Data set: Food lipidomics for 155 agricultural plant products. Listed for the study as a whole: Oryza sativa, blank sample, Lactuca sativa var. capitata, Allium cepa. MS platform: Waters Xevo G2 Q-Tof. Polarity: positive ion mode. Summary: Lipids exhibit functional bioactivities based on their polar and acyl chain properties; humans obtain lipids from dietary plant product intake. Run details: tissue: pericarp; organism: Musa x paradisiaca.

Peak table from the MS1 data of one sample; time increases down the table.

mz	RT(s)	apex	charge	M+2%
805.669	346	5.6e2	-	-
821.654	346	4.0e2	-	-
712.692	346	3.6e2	-	-
687.619	346	3.2e2	-	-
781.555	347	5.3e2	-	-
1004.760	347	5.2e2	-	-
887.561	347	4.7e2	-	-
898.726	347	2.9e2	-	-
960.790	347	2.8e2	-	-
1027.770	349	6.7e2	-	-
1026.780	349	4.2e2	-	-
713.486	349	3.7e2	-	-
886.646	351	1.2e3	-	-
628.569	351	1.1e3	-	-
169.133	351	7.3e2	-	-
573.492	351	3.8e2	-	-
641.591	352	2.8e2	-	-
691.506	352	8.4e2	-	-
396.368	352	8.0e2	-	-
835.654	352	7.0e2	-	-
129.103	352	3.7e2	-	-
742.679	352	3.2e2	-	-
871.671	354	9.8e2	-	-
758.217	354	9.1e2	-	-
954.751	354	7.5e2	-	-
835.625	354	6.7e2	1	-
707.628	354	3.0e2	-	-
887.649	354	8.5e2	-	-
759.218	354	7.1e2	-	-
802.630	354	5.7e2	-	-
897.718	354	4.5e2	-	-
128.107	354	4.4e2	-	-
884.634	354	3.6e2	-	-
833.702	354	3.4e2	-	-
391.290	355	1.4e3	-	-
757.553	355	7.4e2	-	-
914.739	355	4.8e2	-	-
876.691	356	1.8e3	1	-
149.929	356	7.9e2	-	-
427.377	356	7.1e2	-	-
